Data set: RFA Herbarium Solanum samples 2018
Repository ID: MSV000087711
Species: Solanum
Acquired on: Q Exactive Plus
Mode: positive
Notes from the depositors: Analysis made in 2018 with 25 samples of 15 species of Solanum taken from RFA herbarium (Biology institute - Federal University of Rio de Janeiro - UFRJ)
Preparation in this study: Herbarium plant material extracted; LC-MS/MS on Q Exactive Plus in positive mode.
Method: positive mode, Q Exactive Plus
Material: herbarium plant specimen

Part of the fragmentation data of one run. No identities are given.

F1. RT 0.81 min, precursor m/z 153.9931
112.967(10000)
71.941(6348)
130.977(5815)
109.959(4053)
113.964(2798)
131.974(2178)
131.020(1410)
130.016(1224)
71.952(1082)
89.951(1005)
72.938(853)
133.059(532)
102.022(511)
90.948(488)
149.031(381)
153.993(352)
107.001(313)

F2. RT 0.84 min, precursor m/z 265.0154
122.071(10000)
218.983(3752)
144.047(2369)
242.000(954)
112.896(453)
182.902(435)

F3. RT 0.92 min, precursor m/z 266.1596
266.159(10000)
248.112(6704)
116.071(1342)
230.102(1043)
182.081(417)
87.044(294)
134.032(269)
98.060(240)
86.060(221)
104.071(221)

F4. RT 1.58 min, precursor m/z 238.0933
192.087(10000)
238.091(5801)
192.102(1559)
102.055(431)
124.039(379)

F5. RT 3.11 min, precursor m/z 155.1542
113.964(10000)
131.974(5303)
72.938(3049)
155.154(2136)
90.948(1071)
73.076(321)

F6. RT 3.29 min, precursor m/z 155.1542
113.964(10000)
155.154(5688)
131.974(5142)
72.938(3235)
90.948(993)
73.077(811)

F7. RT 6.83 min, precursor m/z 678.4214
70.066(10000)
678.419(8364)
463.301(1138)
609.365(602)
447.310(586)
219.045(560)
355.764(545)
470.003(531)
467.856(513)
187.880(496)
199.056(458)
328.883(458)
59.985(448)
463.430(448)
258.322(413)

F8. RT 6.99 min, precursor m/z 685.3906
463.304(10000)
685.389(5708)
523.336(4590)
625.358(2485)
409.272(1283)
427.283(899)
285.184(775)
391.261(563)
185.129(559)
267.173(470)
303.194(316)

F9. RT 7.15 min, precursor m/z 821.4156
383.242(10000)
311.200(2810)
329.211(2725)
367.246(2448)
287.200(1693)
347.221(1450)
293.189(1353)
479.299(994)
269.188(890)
85.065(740)
271.169(740)
283.205(668)
365.232(652)
313.215(595)
295.206(509)
497.309(493)
545.296(470)
285.185(441)
331.225(398)
301.216(315)
251.179(307)

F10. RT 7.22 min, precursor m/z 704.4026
507.312(10000)
371.238(5171)
445.294(5068)
145.066(4927)
463.305(3669)
407.260(2617)
389.249(2522)
345.242(2499)
489.300(2194)
525.323(2098)
101.060(2068)
305.211(1960)
363.252(1757)
427.283(1483)
327.232(1175)
471.289(1155)
245.190(993)
287.200(944)
227.179(864)
289.195(822)
409.272(641)
309.221(612)

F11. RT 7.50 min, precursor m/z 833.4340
507.312(10000)
371.239(2001)
445.296(1615)
463.305(1434)
101.060(1311)
427.280(1199)
145.067(1099)
489.302(1041)
179.108(782)
506.321(748)
389.248(720)
327.232(694)
97.892(670)
514.856(657)
189.917(628)
403.379(621)
287.199(576)

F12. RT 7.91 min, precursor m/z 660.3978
463.305(10000)
285.184(3015)
445.294(1252)
427.283(1201)
303.195(895)
267.173(729)
85.065(626)
67.907(436)
481.309(414)
462.293(391)
409.273(355)
181.121(317)
67.910(313)

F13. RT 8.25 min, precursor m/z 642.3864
445.294(10000)
285.184(5332)
267.174(2786)
409.275(832)
303.195(472)
480.303(420)
427.283(418)
141.091(416)
85.065(408)
391.262(336)

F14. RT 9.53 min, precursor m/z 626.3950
429.299(10000)
446.298(1732)
464.308(1129)
269.189(427)
445.294(425)
165.091(358)
463.304(302)

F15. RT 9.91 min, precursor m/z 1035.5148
147.044(10000)
449.325(7744)
279.086(7427)
305.211(3342)
287.200(3291)
611.377(3137)
269.189(1544)
431.316(1322)
251.179(492)
97.028(433)
595.375(432)
165.054(422)
115.075(387)
425.144(379)
109.065(367)
413.299(318)
389.119(303)

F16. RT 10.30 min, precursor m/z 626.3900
429.299(10000)
287.200(5444)
269.189(2272)
447.307(2058)
609.359(1355)
446.299(825)
464.306(648)
305.211(632)
591.705(453)
180.126(392)
80.905(359)
97.003(354)
105.923(341)
385.235(324)
66.045(322)

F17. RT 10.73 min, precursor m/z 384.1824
343.156(10000)
325.145(8101)
307.135(1665)
336.137(926)

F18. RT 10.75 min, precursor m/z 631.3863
343.156(10000)
325.146(4880)
384.182(1035)
307.137(380)
559.504(338)
619.186(319)

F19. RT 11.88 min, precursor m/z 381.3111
381.311(10000)
83.061(1979)
223.091(656)
363.217(530)
224.094(411)
317.208(408)
289.178(341)
343.092(225)
227.127(179)

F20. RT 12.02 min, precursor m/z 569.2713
569.271(10000)
67.902(1395)
67.906(1154)
147.945(627)
54.041(551)
124.042(510)

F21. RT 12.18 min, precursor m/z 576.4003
576.400(10000)
112.087(1963)
70.066(1903)
67.596(249)

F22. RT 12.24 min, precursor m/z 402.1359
361.109(10000)
379.119(4707)
343.099(3372)
402.136(1558)
209.025(605)
91.055(597)
297.093(583)
305.083(478)
257.061(477)
315.104(474)
223.005(454)
295.077(450)
379.073(340)
333.114(313)

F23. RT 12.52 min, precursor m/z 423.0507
423.050(10000)
387.073(2385)
351.096(1024)
349.099(684)
385.077(645)
313.123(623)
315.120(441)
277.146(367)
83.061(309)
241.170(190)
279.143(184)
382.149(100)
100.112(80)
102.093(74)

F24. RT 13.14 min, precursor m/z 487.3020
487.303(10000)
83.061(808)
369.725(439)
268.139(359)

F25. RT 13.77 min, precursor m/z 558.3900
558.389(10000)
70.066(1653)
112.087(1431)
161.112(55)

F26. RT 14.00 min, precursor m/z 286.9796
119.994(10000)
227.143(3055)
269.189(2451)
213.127(2207)
88.022(1204)
171.080(735)

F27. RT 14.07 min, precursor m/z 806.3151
806.314(10000)
575.288(5913)
634.301(4016)
593.298(3655)
652.309(1129)
747.303(1057)
547.254(838)
655.254(831)
714.268(377)
627.261(275)
673.269(195)

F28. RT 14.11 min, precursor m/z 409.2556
409.255(10000)
83.060(1529)
373.055(1216)
69.070(761)
337.082(750)
335.080(554)

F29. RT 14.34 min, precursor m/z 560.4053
560.405(10000)
112.087(1494)
70.066(1409)
97.003(61)

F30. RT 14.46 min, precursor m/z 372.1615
331.135(10000)
329.119(2590)
349.145(1813)
372.164(1606)
281.098(349)

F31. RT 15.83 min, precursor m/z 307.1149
307.115(10000)
290.112(9414)

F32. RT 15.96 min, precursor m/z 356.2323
320.255(10000)
356.232(5640)

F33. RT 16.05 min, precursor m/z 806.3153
806.315(10000)
575.288(7324)
634.301(5996)
593.300(2786)
652.312(1287)
747.301(948)
547.260(789)
655.255(763)
502.262(319)
503.242(311)
178.022(245)
140.834(232)
112.152(225)

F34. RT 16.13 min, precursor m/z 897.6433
449.325(10000)
305.210(4548)
287.200(2581)
431.314(976)
269.191(881)
617.236(698)

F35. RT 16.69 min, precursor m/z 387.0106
387.010(10000)
116.053(2693)
172.115(2681)
201.941(1307)
57.070(781)
128.143(712)
59.991(450)
88.022(442)
224.957(206)

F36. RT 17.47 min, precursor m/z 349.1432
172.115(10000)
116.053(3005)
204.087(2351)
57.070(1013)
332.070(876)
59.991(406)
332.157(358)
264.054(346)
128.053(345)

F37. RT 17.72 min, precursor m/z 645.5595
645.553(10000)
627.550(7070)
95.086(6621)
109.101(5967)
135.117(5449)
81.070(5220)
149.132(4658)
121.101(3953)
161.132(3418)
107.086(3401)
123.117(3188)
147.116(3027)
133.101(2908)
175.148(2402)
93.070(2263)
159.117(2177)
367.208(2094)
220.131(1993)
189.163(1956)
173.132(1946)
119.085(1930)
69.070(1877)

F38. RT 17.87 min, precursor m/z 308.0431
285.029(10000)
308.043(7476)
204.087(2639)
242.980(757)
255.988(714)
180.044(478)
267.017(428)
284.019(422)
170.100(313)

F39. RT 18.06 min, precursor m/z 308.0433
285.027(10000)
308.043(6016)
204.087(2036)
242.980(650)
255.988(540)
180.044(381)
267.015(380)
284.019(357)
170.100(315)

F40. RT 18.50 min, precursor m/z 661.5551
661.560(10000)
81.070(7656)
95.086(7583)
109.101(5815)
643.543(5361)
135.117(5186)
149.132(4939)
121.101(4822)
107.085(4624)
123.117(3779)
133.101(3503)
161.132(3193)
93.070(3052)
163.148(2959)
119.085(2939)
147.117(2915)
175.147(2847)
625.535(2729)
201.163(2637)
69.070(2634)
159.116(2432)
177.163(2294)

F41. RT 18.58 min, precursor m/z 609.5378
591.259(10000)
531.238(8624)
559.232(6404)
550.256(3436)
515.244(2760)
577.243(2610)
549.248(2467)
503.244(1888)
563.264(1433)
485.232(1196)
521.260(1005)
541.224(963)
459.220(884)
517.221(713)
533.255(624)
486.202(598)
579.539(484)
84.914(455)
51.047(444)
101.117(438)

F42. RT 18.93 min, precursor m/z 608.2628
608.261(10000)
549.249(4160)
503.243(3516)
548.240(1987)
475.212(1907)
521.260(1742)
477.224(797)
536.241(658)
452.219(594)
502.233(573)
496.268(489)
492.253(442)
535.232(404)
552.331(340)
440.204(247)
518.229(209)
576.236(205)
476.218(199)
460.228(175)
474.241(168)
439.204(165)
495.266(149)

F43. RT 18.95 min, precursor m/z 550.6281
550.628(10000)
477.226(975)
504.248(596)
476.218(410)
533.254(379)
475.212(347)
522.260(294)
478.232(224)
535.233(213)
489.226(211)
463.209(184)
521.216(157)
505.253(139)
407.223(91)
422.245(89)
493.221(88)
507.235(83)
490.231(76)
421.236(69)
448.266(67)
96.995(63)

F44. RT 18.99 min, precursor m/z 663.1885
495.265(10000)
607.390(4429)
551.328(3269)
439.202(2561)
645.179(1575)
585.157(1277)
81.071(357)
109.101(326)
95.086(305)

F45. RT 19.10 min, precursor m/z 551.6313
551.631(10000)
495.265(1700)
439.202(1018)
383.140(436)
533.255(229)
496.268(170)
534.260(120)
327.078(116)
440.206(112)
57.070(76)
95.086(67)
384.143(53)
439.141(53)

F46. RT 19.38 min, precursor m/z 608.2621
549.249(10000)
608.260(8730)

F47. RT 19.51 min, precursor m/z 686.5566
686.556(10000)
355.069(2695)
371.100(2192)
299.061(1749)
223.063(1532)
297.082(784)
429.088(604)
91.058(553)
225.042(479)
285.009(474)
359.026(387)
373.079(384)
73.047(160)
445.121(152)
447.099(139)
281.050(129)
167.055(114)
81.070(107)
135.117(106)
95.086(100)
227.023(93)
114.074(91)

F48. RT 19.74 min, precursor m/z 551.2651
551.264(10000)
507.272(193)
439.200(189)
495.264(188)
109.101(135)
95.086(128)
81.070(123)
478.229(87)
383.139(78)
279.231(65)
533.458(65)
522.219(56)
121.101(54)
515.441(54)

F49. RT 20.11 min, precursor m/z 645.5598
645.566(10000)
95.086(6260)
627.551(5942)
109.101(5532)
81.070(5493)
121.101(4529)
135.117(4304)
123.117(3438)
149.132(3430)
107.086(3184)
147.117(2629)
133.101(2605)
163.148(2302)
161.132(2148)
119.086(2043)
159.116(1986)
69.071(1921)
93.070(1871)
177.163(1832)
189.163(1803)
203.179(1774)
175.147(1729)

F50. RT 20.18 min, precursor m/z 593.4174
317.208(10000)
299.197(1221)
593.414(1118)

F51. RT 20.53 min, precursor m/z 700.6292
143.016(10000)
413.308(6846)
55.018(3267)
683.599(2800)
89.006(2252)
115.021(2003)
105.001(1130)
161.027(849)
57.070(630)
71.086(590)
431.317(578)
73.029(492)
85.102(327)

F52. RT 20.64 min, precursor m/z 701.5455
701.546(10000)
143.016(4314)
55.018(1801)
414.311(1599)
89.006(1197)
413.307(1174)
115.021(1021)
684.602(984)
144.019(731)
683.535(388)
161.026(315)
371.101(257)
397.273(239)
105.001(235)
73.029(232)
432.322(214)
109.101(213)
71.086(204)
57.070(200)
95.086(182)
83.086(164)
329.208(153)

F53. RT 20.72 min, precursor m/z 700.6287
143.016(10000)
413.308(6514)
55.018(3381)
89.006(2549)
683.599(2439)
115.021(2172)
105.001(1171)
161.027(836)
57.071(632)
71.086(587)
431.320(522)
73.029(479)
85.101(338)

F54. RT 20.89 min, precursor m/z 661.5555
661.561(10000)
81.070(7583)
95.086(7534)
109.101(7393)
121.101(5474)
643.544(5044)
135.117(5020)
149.132(4150)
123.117(3955)
107.086(3535)
147.117(3354)
161.132(3203)
133.101(3152)
93.070(2864)
119.086(2428)
163.148(2415)
201.163(2340)
175.148(2312)
187.147(2061)
159.117(2050)
105.070(2042)
69.070(1947)

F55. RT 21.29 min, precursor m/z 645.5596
645.564(10000)
95.086(7832)
81.070(7061)
109.101(6274)
149.132(5229)
121.101(4216)
627.549(4194)
135.117(3904)
123.117(3765)
107.086(3643)
147.117(2803)
137.132(2263)
163.148(2219)
177.163(2195)
69.071(2173)
161.132(2173)
133.101(2156)
189.163(2098)
93.070(2085)
119.086(1927)
175.148(1605)
173.133(1550)

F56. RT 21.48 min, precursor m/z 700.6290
143.016(10000)
413.307(6348)
55.018(2908)
683.600(2365)
89.006(2235)
115.021(2131)
105.001(1388)
161.027(908)
57.070(657)
73.029(580)
431.317(560)
71.086(556)
85.102(486)

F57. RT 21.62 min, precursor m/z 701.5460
701.545(10000)
143.016(6606)
55.018(2507)
413.307(2380)
414.311(2085)
89.006(1760)
115.021(1575)
684.603(1414)
144.019(928)
161.026(519)
57.070(454)
105.001(394)
73.029(310)
71.086(307)
683.532(261)
85.101(222)
381.277(206)
97.102(204)

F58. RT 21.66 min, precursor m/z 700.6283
143.016(10000)
413.307(5903)
55.018(3108)
89.006(2429)
683.599(2401)
115.021(2358)
105.001(955)
161.026(805)
71.086(559)
431.318(557)
57.070(539)
85.101(432)
73.029(417)

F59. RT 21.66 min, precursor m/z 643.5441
643.549(10000)
81.070(4690)
95.086(4458)
109.101(4233)
625.537(3735)
135.117(3396)
149.132(2917)
121.101(2783)
107.086(2461)
93.070(2317)
123.117(2285)
133.101(1962)
161.132(1813)
147.117(1757)
163.148(1573)
119.086(1533)
175.148(1444)
159.117(1393)
189.163(1389)
69.070(1370)
187.148(1262)
201.164(1250)
